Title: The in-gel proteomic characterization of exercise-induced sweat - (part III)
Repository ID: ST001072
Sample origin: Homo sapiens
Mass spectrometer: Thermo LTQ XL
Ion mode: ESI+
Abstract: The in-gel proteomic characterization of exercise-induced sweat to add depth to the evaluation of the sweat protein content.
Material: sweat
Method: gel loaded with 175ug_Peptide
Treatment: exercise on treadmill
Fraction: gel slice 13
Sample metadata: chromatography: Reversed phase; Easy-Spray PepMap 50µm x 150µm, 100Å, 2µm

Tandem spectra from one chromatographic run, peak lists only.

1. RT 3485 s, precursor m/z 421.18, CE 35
# intense, above 30% of base peak
195.94 402.46 403.26
# moderate, 10-30%
238.97 359.09 376.24 377.34 385.29 390.06 391.18 392.18 393.25 401.33 404.27
# faint, below 10%
250.20 305.26 375.28 382.29

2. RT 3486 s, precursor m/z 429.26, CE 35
# intense, above 30% of base peak
341.04 370.30
# moderate, 10-30%
352.20 410.24 411.21
# faint, below 10%
158.13 335.40 353.32 358.47 372.90 382.26 383.23 384.31 385.18 393.14 401.27 409.18 412.13

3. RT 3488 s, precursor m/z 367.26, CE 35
# intense, above 30% of base peak
141.95 309.14 323.25 349.17
# faint, below 10%
185.10 225.56 226.19 262.25 263.31 305.21 307.25 321.26 339.24 350.04

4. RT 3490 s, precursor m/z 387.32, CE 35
# intense, above 30% of base peak
369.23
# moderate, 10-30%
351.20
# faint, below 10%
115.01 359.23 370.27

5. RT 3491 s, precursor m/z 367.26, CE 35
# intense, above 30% of base peak
142.07 309.19 323.31 349.29
# moderate, 10-30%
348.49
# faint, below 10%
185.14 226.35 263.17 293.36 305.23 307.07 321.24 322.25 331.21 339.12 347.19 350.32

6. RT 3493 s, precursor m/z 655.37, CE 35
# intense, above 30% of base peak
596.42 636.50 637.34
# moderate, 10-30%
249.99 437.36 467.38 597.44 609.40 611.35 619.33 627.34 638.44
# faint, below 10%
423.44 495.36 538.12 583.38 594.53 618.55

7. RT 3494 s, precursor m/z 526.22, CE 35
# intense, above 30% of base peak
340.18 507.24 508.32
# moderate, 10-30%
341.20 481.29 490.21
# faint, below 10%
356.22 379.32 381.38 396.25 407.08 409.52 465.32 479.98 482.39 497.22 498.31 509.27

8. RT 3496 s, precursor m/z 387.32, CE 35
# intense, above 30% of base peak
333.30 351.20 369.20
# moderate, 10-30%
315.38
# faint, below 10%
209.06 223.05 227.23 235.26 241.13 243.17 259.30 281.15 295.21 309.18 314.61 323.16 341.22 370.25

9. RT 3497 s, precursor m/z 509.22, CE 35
# intense, above 30% of base peak
490.27 491.28 492.29
# moderate, 10-30%
463.28 464.21 465.35 473.26 489.23
# faint, below 10%
320.40 365.11 435.26 437.25 447.20 450.23 451.09 462.28 480.35 481.42

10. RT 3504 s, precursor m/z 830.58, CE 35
# intense, above 30% of base peak
811.71 812.40
# moderate, 10-30%
565.20 677.70 757.00 767.97 777.26 794.29 795.22 813.53
# faint, below 10%
520.65 602.35 614.33 741.49 748.16 784.90 786.35 815.65

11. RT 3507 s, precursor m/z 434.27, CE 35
# intense, above 30% of base peak
415.28 416.29
# moderate, 10-30%
391.32 406.27 407.13 417.21
# faint, below 10%
307.08 349.28 360.56 371.34 375.11 377.68 387.32 388.30 398.22 399.18 403.97 405.40

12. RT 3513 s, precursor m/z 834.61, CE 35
# intense, above 30% of base peak
664.48 816.49
# moderate, 10-30%
458.13 646.55 647.51 648.37 663.36 665.53 789.14 798.93 815.61 817.54
# faint, below 10%
497.75 634.31 662.36 733.63 756.14 794.28

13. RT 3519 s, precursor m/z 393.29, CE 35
# intense, above 30% of base peak
376.30

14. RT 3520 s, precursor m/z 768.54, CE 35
# intense, above 30% of base peak
750.23 751.10
# moderate, 10-30%
695.28 732.37 733.14 740.24 749.07
# faint, below 10%
456.58 482.16 545.41 552.33 631.01 670.14 687.03 714.94 724.05 728.53 739.42

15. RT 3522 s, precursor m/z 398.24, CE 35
# intense, above 30% of base peak
379.21 380.15 382.23 383.23
# moderate, 10-30%
213.26 227.21 315.06 334.31 341.01 351.33 355.37 357.26 361.36 362.99 369.41 370.28 371.20 381.28

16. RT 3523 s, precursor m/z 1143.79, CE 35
# intense, above 30% of base peak
648.41 829.72 883.05 920.94 1008.77 1022.87 1036.76 1125.43
# moderate, 10-30%
752.89 920.07 985.37 1007.49 1012.47 1072.19 1107.01 1127.11

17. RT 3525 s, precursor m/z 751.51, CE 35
# intense, above 30% of base peak
376.31 733.14
# moderate, 10-30%
336.21 673.30 689.07 715.12 716.22 723.05 731.16
# faint, below 10%
321.50 479.26 501.32 539.14 592.73 661.38 693.20 711.18 721.31

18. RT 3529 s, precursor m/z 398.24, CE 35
# intense, above 30% of base peak
213.16 369.42 379.37 380.26 382.21 383.18
# moderate, 10-30%
286.36 309.11 312.98 315.11 327.02 341.53 342.43 351.91 370.96 377.12 381.28 384.27

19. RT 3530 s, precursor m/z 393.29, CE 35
# intense, above 30% of base peak
376.47
# moderate, 10-30%
375.86
# faint, below 10%
374.34

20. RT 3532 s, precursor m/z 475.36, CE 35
# intense, above 30% of base peak
376.36
# faint, below 10%
447.25 457.17

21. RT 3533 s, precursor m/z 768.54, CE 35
# intense, above 30% of base peak
502.16 527.40 750.30 751.31
# moderate, 10-30%
447.33 451.11 487.25 551.43 555.21 557.69 597.58 668.72 677.50 716.12 721.55 733.37 741.47 749.05

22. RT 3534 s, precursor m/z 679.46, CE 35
# intense, above 30% of base peak
621.60 660.58 661.43 662.50
# moderate, 10-30%
273.11 329.42 388.55 411.08 488.42 492.59 560.87 573.63 578.61 599.59 601.75 625.22 642.86 649.06

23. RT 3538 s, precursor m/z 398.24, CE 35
# intense, above 30% of base peak
313.35 315.04 379.39 382.33 383.27
# moderate, 10-30%
250.80 272.59 294.42 297.52 310.22 338.97 340.36 351.17 352.51 363.55 380.21 384.18
# faint, below 10%
295.44

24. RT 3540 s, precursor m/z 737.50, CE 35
# intense, above 30% of base peak
328.96 389.38 487.34 505.52 545.64 563.44 603.48 621.49 661.63 679.62 680.54 718.94 719.69 737.64
# moderate, 10-30%
445.62 544.40 546.58 702.18

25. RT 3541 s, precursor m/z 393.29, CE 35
# intense, above 30% of base peak
376.24
# moderate, 10-30%
374.36 375.28
# faint, below 10%
207.13 350.26 358.23

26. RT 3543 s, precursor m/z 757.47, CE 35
# intense, above 30% of base peak
287.07 377.54 391.21 431.32 463.80 465.20 467.55 493.68 504.99 507.11 509.32 535.20 597.16 597.84 671.69 703.49 738.43 739.43

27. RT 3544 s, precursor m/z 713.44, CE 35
# intense, above 30% of base peak
331.05 345.14 421.05 465.22 627.30 667.98 695.56
# moderate, 10-30%
272.99 367.45 475.22 481.50 501.22 509.31 601.25 638.67 641.29 651.12 683.58

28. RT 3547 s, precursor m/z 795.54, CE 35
# intense, above 30% of base peak
447.23 621.57 737.61 795.65
# moderate, 10-30%
313.21 385.28 387.23 505.15 545.72 563.55 603.69 619.21 661.37 680.58 719.63 738.67 767.87 777.36

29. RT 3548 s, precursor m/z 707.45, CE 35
# intense, above 30% of base peak
661.54 662.37
# moderate, 10-30%
603.55
# faint, below 10%
369.23 447.28 490.23 545.30 604.59 619.66 660.80 689.49

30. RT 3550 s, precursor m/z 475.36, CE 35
# intense, above 30% of base peak
376.30
# faint, below 10%
359.06 392.68 431.53 447.33 456.83 457.47 458.38
